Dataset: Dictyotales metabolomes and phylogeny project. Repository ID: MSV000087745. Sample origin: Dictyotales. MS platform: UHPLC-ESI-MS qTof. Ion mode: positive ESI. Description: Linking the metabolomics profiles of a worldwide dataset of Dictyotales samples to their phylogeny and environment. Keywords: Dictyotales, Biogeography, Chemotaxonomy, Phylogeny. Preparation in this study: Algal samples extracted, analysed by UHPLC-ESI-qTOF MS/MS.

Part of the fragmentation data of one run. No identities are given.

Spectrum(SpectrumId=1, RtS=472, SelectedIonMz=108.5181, mass=[55.935, 56.965, 57.935, 65.039, 71.940, 72.936, 76.097, 77.998, 78.995, 86.008, 87.004, 89.939, 90.947, 94.036, 96.009, 97.009, 97.931, 98.882, 99.948, 102.970, 106.014, 106.964], rel=[5, 5, 6, 4, 6, 11, 20, 5, 7, 8, 100, 5, 37, 6, 43, 12, 6, 7, 18, 6, 22, 8])

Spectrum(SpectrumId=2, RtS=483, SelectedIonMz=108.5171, mass=[55.934, 56.967, 57.936, 67.054, 72.936, 77.998, 83.997, 84.948, 86.006, 87.004, 89.941, 90.952, 92.077, 96.009, 97.009, 97.030, 100.941, 102.955, 105.003, 106.014, 106.962], rel=[13, 11, 19, 7, 7, 7, 9, 9, 15, 100, 9, 32, 5, 19, 24, 8, 6, 11, 9, 15, 11])

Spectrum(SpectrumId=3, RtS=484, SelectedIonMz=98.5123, mass=[44.981, 56.965, 59.062, 71.929, 87.004, 89.964, 92.948, 96.010, 97.011], rel=[62, 58, 96, 58, 62, 35, 50, 100, 35])

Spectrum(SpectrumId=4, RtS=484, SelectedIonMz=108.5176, mass=[53.939, 55.934, 57.934, 70.941, 71.952, 72.937, 74.971, 75.995, 79.944, 86.005, 87.005, 87.072, 88.005, 88.950, 90.951, 96.011, 97.008, 99.012, 106.015, 106.037, 106.967], rel=[13, 33, 24, 6, 7, 16, 6, 6, 18, 17, 90, 21, 11, 15, 36, 100, 12, 9, 72, 22, 6])

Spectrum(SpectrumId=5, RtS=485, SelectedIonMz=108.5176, mass=[55.935, 56.963, 57.935, 70.940, 72.938, 87.005, 90.947, 91.054, 93.056, 95.011, 96.010, 97.008, 99.947, 105.016, 106.015], rel=[11, 5, 5, 5, 6, 100, 40, 10, 7, 6, 63, 44, 23, 7, 22])

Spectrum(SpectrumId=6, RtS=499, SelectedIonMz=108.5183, mass=[53.036, 55.935, 56.966, 57.934, 72.937, 86.006, 87.005, 88.005, 90.948, 95.012, 96.009, 97.009, 99.947, 106.015, 106.965], rel=[7, 9, 8, 16, 22, 25, 100, 7, 41, 12, 32, 24, 29, 28, 7])

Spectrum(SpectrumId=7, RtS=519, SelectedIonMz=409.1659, mass=[127.107, 133.101, 159.978, 173.103, 196.051, 198.138, 200.097, 205.113, 218.064, 228.941, 239.880, 267.065, 277.026, 283.327, 287.113, 300.947, 306.008, 349.164, 352.160, 407.200, 407.259, 409.162], rel=[4, 3, 3, 3, 2, 2, 4, 3, 5, 2, 2, 2, 3, 3, 2, 3, 5, 2, 3, 2, 5, 100])

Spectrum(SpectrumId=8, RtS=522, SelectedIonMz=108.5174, mass=[55.936, 67.933, 70.041, 72.933, 72.939, 87.004, 90.925, 90.948, 93.955, 96.009, 97.010, 98.008, 98.959, 99.948, 101.952, 102.956, 104.016, 105.933, 106.017], rel=[7, 6, 6, 12, 7, 100, 6, 38, 9, 24, 64, 9, 9, 23, 6, 17, 5, 8, 19])

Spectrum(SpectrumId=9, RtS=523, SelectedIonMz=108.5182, mass=[57.934, 72.938, 86.008, 87.004, 89.943, 90.948, 94.014, 96.010, 97.010, 98.953, 99.947, 102.953, 106.016, 106.963], rel=[15, 5, 12, 100, 8, 17, 6, 30, 53, 6, 6, 6, 29, 5])

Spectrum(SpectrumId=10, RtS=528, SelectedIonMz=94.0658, mass=[53.039, 60.982, 69.033, 77.036, 78.031, 78.037, 87.948, 94.065], rel=[8, 3, 3, 4, 4, 6, 8, 100])

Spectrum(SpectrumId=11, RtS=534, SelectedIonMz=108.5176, mass=[55.044, 55.920, 55.935, 57.938, 72.937, 74.998, 86.006, 86.965, 87.004, 88.004, 90.950, 91.055, 95.011, 96.009, 97.009, 97.028, 97.048, 99.948, 101.947, 105.013, 106.014, 106.966], rel=[5, 4, 8, 5, 10, 5, 9, 5, 100, 12, 20, 8, 6, 17, 15, 11, 16, 17, 5, 16, 16, 5])

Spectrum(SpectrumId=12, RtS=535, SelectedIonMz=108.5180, mass=[55.937, 56.964, 57.934, 63.944, 72.936, 72.941, 86.006, 87.004, 88.008, 89.954, 90.947, 91.053, 92.951, 96.010, 97.010, 98.954, 99.948, 106.017, 106.963], rel=[10, 17, 11, 7, 13, 16, 12, 100, 15, 8, 65, 13, 11, 38, 58, 7, 21, 30, 11])
